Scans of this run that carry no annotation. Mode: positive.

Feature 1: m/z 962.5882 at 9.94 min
Mass | Abund
962.5892 | 1000
681.3457 | 157
683.3596 | 94
682.3503 | 45
337.2749 | 43
959.7225 | 35
684.3607 | 33
601.5202 | 30

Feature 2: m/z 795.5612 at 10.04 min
Mass | Abund
184.0737 | 1000
337.2741 | 732
615.5035 | 236
353.2708 | 233
279.2301 | 194
338.2780 | 188
195.0044 | 123
616.4990 | 119
261.2210 | 109
354.2698 | 90
185.0766 | 89
666.6346 | 78
335.2594 | 73
101.0713 | 67
665.6095 | 62
163.1492 | 60
547.4688 | 59
793.5178 | 57
243.2085 | 56
123.1167 | 49
339.2826 | 49
331.2682 | 48

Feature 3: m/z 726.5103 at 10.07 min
Mass | Abund
603.5356 | 1000
599.5024 | 542
604.5390 | 327
148.9980 | 266
600.5062 | 206
597.4801 | 147
339.2907 | 126
265.2520 | 123
601.5124 | 119
723.4819 | 118
337.2749 | 109
183.0420 | 93
263.2384 | 72
121.1020 | 68
95.0864 | 55
598.4885 | 51
247.2416 | 49
109.1015 | 49
135.1163 | 48
111.1172 | 48
577.5166 | 48
726.5122 | 47

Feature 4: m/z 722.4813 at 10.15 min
Mass | Abund
599.5038 | 1000
148.9977 | 426
600.5074 | 321
595.4701 | 297
337.2735 | 156
573.4884 | 155
722.4823 | 152
263.2376 | 125
596.4723 | 118
183.0423 | 80
574.4929 | 56
597.4830 | 52
109.1016 | 48
95.0863 | 46
601.5161 | 43
123.1172 | 40
245.2262 | 40
441.2377 | 37
467.2531 | 36
137.1331 | 33
135.1169 | 33
175.1484 | 30

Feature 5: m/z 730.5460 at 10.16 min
Mass | Abund
603.5364 | 1000
604.5388 | 449
601.5121 | 376
265.2534 | 123
339.2885 | 114
183.0418 | 107
605.5418 | 103
602.5197 | 75
600.5095 | 72
135.1174 | 57
547.4744 | 50
149.1311 | 47
121.1023 | 43
247.2416 | 43
109.1015 | 40
95.0859 | 36
599.5035 | 33
123.1168 | 32
338.2787 | 30
97.1010 | 29
340.2917 | 29
264.2417 | 28

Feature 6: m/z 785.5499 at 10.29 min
Mass | Abund
599.5044 | 1000
184.0735 | 736
600.5070 | 435
601.5125 | 101
263.2374 | 93
603.5378 | 89
337.2741 | 81
183.0415 | 54
185.0764 | 41
782.5687 | 33
604.5373 | 26
123.1175 | 26
783.5719 | 24
109.1022 | 20

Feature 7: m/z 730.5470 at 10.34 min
Mass | Abund
603.5347 | 1000
601.5117 | 897
604.5384 | 419
600.5077 | 248
602.5142 | 200
339.2891 | 176
265.2522 | 162
183.0417 | 122
605.5407 | 103
338.2793 | 71
599.5034 | 70
263.2367 | 69
95.0870 | 66
264.2405 | 64
135.1174 | 60
109.1023 | 51
337.2741 | 45
123.1169 | 44
155.0111 | 39
247.2410 | 38
121.1022 | 38
149.1323 | 35

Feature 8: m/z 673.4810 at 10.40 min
Mass | Abund
184.0737 | 1000
575.5038 | 529
576.5068 | 233
547.4711 | 179
652.6215 | 85
548.4751 | 81
185.0784 | 64
263.2368 | 58
577.5104 | 57
282.2763 | 47
155.0105 | 45
337.2713 | 44
313.2690 | 43
135.1196 | 42
264.2687 | 36
239.2380 | 34
123.1175 | 31
125.0006 | 30
573.4868 | 29
107.0867 | 27
109.1013 | 26
83.0873 | 25

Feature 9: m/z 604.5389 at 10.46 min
Mass | Abund
604.5399 | 1000
601.5108 | 834
135.1170 | 430
602.5204 | 390
95.0873 | 360
265.2512 | 352
247.2431 | 228
121.1022 | 214
137.1320 | 184
111.1132 | 167
109.1035 | 154
107.0849 | 147
149.1338 | 147
147.1161 | 119
248.2461 | 116
163.1313 | 113
81.0729 | 112
122.1039 | 99

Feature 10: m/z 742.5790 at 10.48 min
Mass | Abund
599.5035 | 1000
740.5661 | 833
148.9976 | 808
621.4852 | 772
299.0611 | 379
600.5074 | 301
262.2532 | 299
308.2943 | 200
359.0280 | 198
239.0952 | 150
467.2541 | 144
149.0453 | 143
603.5355 | 143
167.0552 | 138
415.0373 | 118
263.2385 | 112
337.2711 | 111
355.0685 | 102
601.5143 | 100
300.0627 | 97
225.0440 | 84
281.0522 | 80

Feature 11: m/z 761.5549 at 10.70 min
Mass | Abund
184.0733 | 1000
573.4877 | 674
574.4900 | 291
577.5199 | 127
758.5734 | 111
575.4974 | 101
337.2763 | 79
185.0788 | 73
578.5217 | 60
759.5722 | 54
183.0432 | 47
263.2355 | 39
109.1008 | 35
239.2362 | 33
95.0875 | 31
339.2857 | 30
124.9980 | 28
135.1168 | 28
623.4978 | 27
121.1030 | 27
149.1332 | 26
313.2752 | 25

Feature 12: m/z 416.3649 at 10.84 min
Mass | Abund
151.0759 | 1000
416.3670 | 385
150.0677 | 338
191.1073 | 224
152.0812 | 162
122.0748 | 48
192.1111 | 38

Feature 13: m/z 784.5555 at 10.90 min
Mass | Abund
599.5035 | 1000
184.0732 | 659
600.5070 | 435
601.5137 | 126
603.5377 | 126
263.2382 | 75
183.0431 | 71
185.0765 | 43
337.2704 | 42
575.5012 | 39
604.5341 | 34
602.5204 | 27
339.2909 | 26
265.2502 | 26
573.4884 | 26
782.5676 | 26
133.1028 | 24
135.1146 | 22
95.0844 | 21

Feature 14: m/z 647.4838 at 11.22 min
Mass | Abund
647.4855 | 1000
355.2824 | 77
559.4310 | 63
293.2116 | 59
560.4365 | 57
265.1787 | 49
411.3531 | 46
295.2228 | 45
523.4700 | 44
645.4573 | 43
327.2555 | 39

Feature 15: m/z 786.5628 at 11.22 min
Mass | Abund
601.5198 | 1000
602.5233 | 438
603.5302 | 215
184.0743 | 147
575.5042 | 123
265.2526 | 73
599.5031 | 73
604.5349 | 62
339.2883 | 58
183.0420 | 56
576.5076 | 54
263.2378 | 53
337.2736 | 42
600.5084 | 40
121.1022 | 24
123.1173 | 21
149.1330 | 21
135.1164 | 20

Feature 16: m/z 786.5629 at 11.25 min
Mass | Abund
601.5203 | 1000
602.5235 | 410
603.5316 | 194
184.0735 | 184
575.5021 | 113
599.5059 | 82
604.5349 | 61
265.2549 | 56
183.0414 | 56
576.5096 | 53
339.2893 | 39
600.5118 | 37
337.2748 | 35
95.0858 | 27
149.1313 | 20
263.2352 | 20

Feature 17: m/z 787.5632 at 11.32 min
Mass | Abund
601.5193 | 1000
602.5232 | 378
603.5298 | 207
184.0732 | 113
575.5059 | 91
604.5364 | 62
599.5013 | 48
265.2535 | 46
183.0412 | 46
576.5064 | 45
339.2889 | 44
337.2737 | 42
263.2372 | 39
605.5407 | 22
600.5043 | 22
95.0851 | 20
201.0501 | 20

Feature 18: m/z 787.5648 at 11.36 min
Mass | Abund
601.5190 | 1000
602.5228 | 385
603.5321 | 232
575.5045 | 78
183.0407 | 76
265.2526 | 73
184.0730 | 69
604.5369 | 69
339.2888 | 61
576.5089 | 52
263.2389 | 50
599.5029 | 50
337.2757 | 45
600.5093 | 26
149.1324 | 24
81.0724 | 23

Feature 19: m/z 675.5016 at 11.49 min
Mass | Abund
549.4886 | 1000
550.4918 | 375
673.5015 | 276
313.2715 | 205
551.4959 | 142
184.0738 | 105
577.5159 | 102
183.0425 | 101
383.3161 | 100
239.2345 | 87
135.1199 | 79
237.2186 | 68
85.1024 | 59
163.1504 | 53
585.4478 | 53
293.2094 | 49
578.5475 | 47
219.2089 | 47
311.2599 | 44
319.2242 | 44

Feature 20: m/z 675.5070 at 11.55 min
Mass | Abund
675.5164 | 1000
549.4904 | 611
550.4914 | 229
673.5008 | 135
293.2090 | 99
559.4337 | 76
239.2395 | 75
321.2393 | 54
183.0431 | 53
383.3131 | 49
587.4675 | 44
551.4947 | 42
575.5013 | 40
313.2712 | 38
355.2827 | 36
311.2557 | 35
211.2072 | 33
672.5701 | 32
137.1308 | 31
409.3319 | 30
265.1785 | 29
447.2976 | 28

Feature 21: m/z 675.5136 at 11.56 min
Mass | Abund
675.5173 | 1000
549.4875 | 411
550.4900 | 138
293.2087 | 99
321.2380 | 91
673.4988 | 83
383.3184 | 56
447.3126 | 56
559.4332 | 55
183.0403 | 50
313.2749 | 49
239.2398 | 48
587.4661 | 42
109.1005 | 39
588.4689 | 33
419.2750 | 31
321.2769 | 30
184.0740 | 30
121.1057 | 27
551.5162 | 27
577.5239 | 25
111.1200 | 25

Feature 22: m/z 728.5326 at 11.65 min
Mass | Abund
601.5195 | 1000
602.5230 | 409
603.5315 | 182
339.2889 | 91
183.0419 | 79
148.9978 | 72
263.2372 | 69
337.2753 | 68
265.2527 | 68
725.5036 | 59
599.4996 | 46
604.5351 | 44
95.0865 | 42
121.1014 | 32
600.5042 | 30
135.1177 | 28
109.1020 | 28
247.2423 | 27
245.2266 | 26
123.1177 | 25
577.5137 | 24
726.5074 | 24

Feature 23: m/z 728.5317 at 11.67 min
Mass | Abund
601.5200 | 1000
602.5230 | 438
603.5306 | 197
339.2898 | 97
148.9978 | 91
183.0420 | 90
265.2525 | 81
337.2747 | 79
263.2379 | 65
725.5057 | 63
599.4996 | 62
95.0867 | 54
604.5351 | 50
121.1018 | 47
135.1165 | 43
109.1019 | 38
137.1330 | 33
149.1322 | 33
123.1179 | 32
247.2426 | 30
577.5128 | 25
245.2288 | 25

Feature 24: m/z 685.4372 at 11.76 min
Mass | Abund
685.4366 | 1000

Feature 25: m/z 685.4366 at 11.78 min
Mass | Abund
685.4362 | 1000

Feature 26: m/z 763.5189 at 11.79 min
Mass | Abund
101.0716 | 1000
575.5038 | 195
576.5048 | 100
102.0743 | 69
98.0713 | 34
663.4496 | 28
607.3839 | 24
577.5096 | 24
495.2649 | 24
551.3370 | 20

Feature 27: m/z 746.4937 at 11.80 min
Mass | Abund
148.9977 | 1000
623.5027 | 863
601.5207 | 554
624.5055 | 240
602.5214 | 174
551.3283 | 162
607.3945 | 154
663.4576 | 123
469.2690 | 108
495.2660 | 96
467.2535 | 90
577.4438 | 65
167.0076 | 64
552.3325 | 62
603.5346 | 61
87.0565 | 61
664.4572 | 60
608.3993 | 58
625.5136 | 54
265.2525 | 51
641.5149 | 42
439.2075 | 38

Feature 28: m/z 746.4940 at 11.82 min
Mass | Abund
148.9980 | 1000
623.5029 | 748
601.5201 | 551
624.5034 | 211
602.5234 | 148
469.2706 | 103
467.2530 | 68
167.0094 | 49
603.5297 | 47
641.5125 | 42
625.5142 | 42
575.5039 | 35
265.2531 | 33
487.2759 | 27
470.2730 | 26
135.1161 | 24
485.2676 | 23
95.0862 | 23
109.1024 | 21
263.2389 | 21
621.4883 | 21
746.4846 | 20

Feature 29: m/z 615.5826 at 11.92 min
Mass | Abund
615.5787 | 1000
615.4969 | 28

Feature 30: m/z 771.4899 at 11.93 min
Mass | Abund
771.4913 | 1000
601.5221 | 209
195.0042 | 99
491.2537 | 87
325.2127 | 79
602.5263 | 72
769.4965 | 52
469.2754 | 49
170.9799 | 47
489.2268 | 47
327.2302 | 45
337.2788 | 38
467.2505 | 31
603.5364 | 24
470.2714 | 24

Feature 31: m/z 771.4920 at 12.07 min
Mass | Abund
771.4910 | 1000
601.5225 | 135
236.2369 | 97
491.2471 | 63
602.5238 | 60
325.2139 | 55
489.2403 | 52
467.2565 | 49
195.0036 | 46
590.5891 | 42
250.2525 | 37
327.2236 | 36
170.9792 | 35
769.4866 | 34
469.2695 | 29
591.5996 | 24
492.2576 | 22
326.2172 | 21
328.2282 | 21
211.0102 | 21
752.6392 | 18
339.2959 | 17

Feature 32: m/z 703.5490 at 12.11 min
Mass | Abund
703.5484 | 1000
575.5055 | 589
576.5092 | 191
293.2084 | 87
577.5203 | 80
321.2416 | 70
701.5315 | 68
447.3075 | 63
183.0414 | 57
313.2752 | 50
587.4685 | 49
337.2761 | 43
263.2364 | 40
411.3497 | 39
578.5203 | 36
81.0722 | 31
239.2361 | 30
245.2261 | 28
109.1025 | 26
383.3152 | 26
448.3070 | 26
149.1317 | 26

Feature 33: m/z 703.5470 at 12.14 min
Mass | Abund
703.5496 | 1000
575.5038 | 312
576.5086 | 107
321.2407 | 82
447.3099 | 81
293.2085 | 49
577.5096 | 43
615.4966 | 41
701.5415 | 34
383.3169 | 33
587.4658 | 33
183.0414 | 27
448.3098 | 27
95.0866 | 21
137.1345 | 21
337.2778 | 20
239.2350 | 17
109.0993 | 17
322.2428 | 16
425.3309 | 16
263.2353 | 16
565.4837 | 13

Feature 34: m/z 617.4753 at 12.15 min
Mass | Abund
617.4758 | 1000
615.5787 | 652
540.0070 | 426
477.9892 | 213
558.0189 | 206
507.4478 | 140
393.9680 | 118
475.9949 | 110

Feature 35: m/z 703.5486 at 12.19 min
Mass | Abund
703.5480 | 1000
575.5043 | 281
321.2416 | 166
576.5046 | 118
701.5359 | 71
615.4948 | 67
447.3090 | 55
383.3180 | 49
322.2437 | 43
577.5105 | 43
313.2760 | 38
293.2057 | 32
239.2372 | 31
587.4615 | 29
419.2750 | 28
616.5001 | 28
448.3113 | 25
593.5098 | 24
449.3248 | 22
411.3465 | 21
323.2558 | 20
95.0864 | 20

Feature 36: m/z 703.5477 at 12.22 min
Mass | Abund
703.5494 | 1000
575.5043 | 194
321.2402 | 104
576.5107 | 82
293.2094 | 76
615.4968 | 65
577.5145 | 40
383.3167 | 37
183.0398 | 36
447.3069 | 32
616.5038 | 31
411.3448 | 31
419.2780 | 31
449.3289 | 20
323.2546 | 20
294.2123 | 18
701.5359 | 18
263.2402 | 17
587.4646 | 15
239.2341 | 15
313.2729 | 14
322.2431 | 14

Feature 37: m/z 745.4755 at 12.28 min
Mass | Abund
148.9975 | 1000
623.5013 | 892
601.5205 | 528
624.5070 | 202
602.5231 | 171
745.4774 | 162
469.2695 | 117
467.2541 | 69
263.2386 | 56
167.0090 | 53
641.5115 | 51
603.5315 | 34
265.2533 | 32
621.4832 | 32
81.0711 | 30
121.1025 | 28
599.5045 | 23

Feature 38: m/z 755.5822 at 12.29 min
Mass | Abund
755.5800 | 1000
148.9973 | 727
752.5268 | 645
626.5171 | 419
753.5319 | 238
604.5385 | 227
184.0741 | 223
319.2239 | 166
337.1694 | 165
627.5232 | 121
575.5137 | 112
625.5086 | 105
473.3271 | 104
751.5161 | 103
605.4712 | 94
151.0011 | 85
639.4983 | 82
603.5274 | 67
469.2742 | 61
605.5415 | 51
266.2573 | 49
628.5315 | 48

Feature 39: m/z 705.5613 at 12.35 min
Mass | Abund
705.5653 | 1000
703.5512 | 542
576.5076 | 158
321.2416 | 85
411.3496 | 76
383.3169 | 74
617.5200 | 60
577.5172 | 52
449.3233 | 49
323.2603 | 47
615.4951 | 41
575.5037 | 28
578.5337 | 27
95.0890 | 25

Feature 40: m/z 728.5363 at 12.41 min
Mass | Abund
601.5200 | 1000
602.5273 | 430
148.9978 | 162
603.5308 | 134
183.0432 | 118
599.4939 | 116
725.5110 | 89
265.2512 | 86
339.2894 | 83
263.2353 | 68
685.4382 | 68
337.2746 | 59
577.5184 | 59
319.2267 | 52
95.0868 | 44
726.5064 | 43
121.1024 | 38
469.2681 | 36
109.1019 | 35
409.3346 | 34
686.4442 | 34
123.1175 | 33

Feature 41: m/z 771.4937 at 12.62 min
Mass | Abund
771.4918 | 1000
601.5187 | 174
491.2541 | 141
489.2433 | 67
195.0028 | 62
467.2522 | 62
325.2147 | 59
469.2610 | 42
327.2302 | 41
769.4713 | 41
170.9788 | 39
468.2508 | 37

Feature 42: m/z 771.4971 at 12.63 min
Mass | Abund
771.4904 | 1000
327.2286 | 108
491.2444 | 95
325.2079 | 94
489.2351 | 75
467.2464 | 59
601.5126 | 59
469.2788 | 46
195.0035 | 44
769.5981 | 34
602.5188 | 33

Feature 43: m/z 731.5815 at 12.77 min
Mass | Abund
731.5822 | 1000
602.5231 | 451
729.5670 | 196
603.5308 | 163
321.2411 | 96
601.5187 | 77
615.5032 | 67
475.3428 | 57
411.3502 | 51
95.0869 | 45
293.2093 | 44
597.4842 | 43
109.1029 | 41
604.5281 | 41
322.2451 | 39
337.2736 | 36
111.1162 | 35
263.2391 | 34
476.3384 | 31
149.1356 | 28
339.2863 | 28
605.5442 | 28

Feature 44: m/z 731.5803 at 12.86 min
Mass | Abund
731.5815 | 1000
602.5295 | 275
321.2392 | 134
603.5305 | 125
729.5708 | 65
601.5210 | 35
411.3482 | 34
615.4974 | 30
263.2405 | 30
447.3059 | 29
616.5089 | 28
293.2121 | 25
475.3438 | 24
340.2910 | 24
121.1011 | 22
604.5469 | 21
439.3788 | 21
617.5110 | 20
337.2727 | 19

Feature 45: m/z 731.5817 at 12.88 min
Mass | Abund
731.5817 | 1000
602.5228 | 218
321.2399 | 145
729.5600 | 85
603.5342 | 77
475.3421 | 71
411.3431 | 48
615.4960 | 40
447.3069 | 35
643.5261 | 32
604.5306 | 30
601.5228 | 29
322.2402 | 24
109.1019 | 23
476.3518 | 22
293.2140 | 20
183.0422 | 20
439.3815 | 19
505.3857 | 19
323.2577 | 19
559.4323 | 17
605.5500 | 16

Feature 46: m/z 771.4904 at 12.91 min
Mass | Abund
771.4924 | 1000
325.2134 | 108
491.2484 | 83
467.2551 | 75
327.2268 | 56
489.2380 | 55
469.2686 | 46
170.9795 | 42
769.5046 | 27
326.2178 | 25
195.0030 | 23
703.5467 | 23
490.2427 | 17
470.2754 | 17
468.2619 | 16
492.2602 | 15
601.5221 | 15
435.2298 | 13
769.6004 | 12
328.2329 | 11

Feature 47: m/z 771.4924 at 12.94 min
Mass | Abund
771.4922 | 1000
491.2548 | 84
489.2354 | 66
325.2117 | 61
327.2283 | 60
170.9797 | 55
469.2665 | 48
467.2562 | 37
769.4827 | 28
492.2592 | 22
195.0046 | 20
470.2761 | 20
490.2395 | 19
326.2199 | 15
468.2541 | 14
433.2149 | 13
602.5148 | 11
769.5952 | 11
328.2303 | 9
703.5435 | 9
575.5000 | 9

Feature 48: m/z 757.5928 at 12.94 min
Mass | Abund
757.5978 | 1000
321.2407 | 98
184.0725 | 94
319.2264 | 83
475.3434 | 63
755.5817 | 61
337.1661 | 48
529.3862 | 37
619.4875 | 34
339.1756 | 33
755.5481 | 33
575.5032 | 32
148.9959 | 31
293.2094 | 26
437.3594 | 22
605.5196 | 22
641.5142 | 22

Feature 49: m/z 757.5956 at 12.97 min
Mass | Abund
757.5964 | 1000
319.2256 | 159
321.2416 | 79
184.0730 | 64
755.5826 | 57
641.5060 | 51
437.3639 | 50
337.1688 | 49
628.5307 | 37
501.3532 | 35
754.5344 | 30
575.5079 | 28
339.1618 | 26
322.2473 | 24

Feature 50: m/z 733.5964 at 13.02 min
Mass | Abund
731.5820 | 1000
733.5955 | 938
321.2396 | 127
447.3068 | 51
411.3503 | 41
604.5397 | 39
730.5665 | 39
605.5499 | 37
643.5254 | 36
322.2423 | 29
617.5142 | 27
449.3314 | 26
323.2557 | 25
475.3336 | 23
615.4855 | 22
433.3323 | 21

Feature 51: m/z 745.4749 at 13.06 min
Mass | Abund
148.9978 | 1000
623.5020 | 787
601.5196 | 593
745.4757 | 411
624.5057 | 188
602.5251 | 157
469.2718 | 113
467.2562 | 107
621.4830 | 69
167.0085 | 68
641.5074 | 36
743.4562 | 36
485.2635 | 34
263.2335 | 29
265.2546 | 28
622.4874 | 26
487.2805 | 26
603.5196 | 25
123.1179 | 24
339.2923 | 23
468.2551 | 23
109.1016 | 22

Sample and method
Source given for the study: food metagenome
Instrument: maXis
Material: food and beverage
Extract: ethanol
Method: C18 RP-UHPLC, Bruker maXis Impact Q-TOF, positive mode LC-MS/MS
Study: Global Foodomics dataset 3500
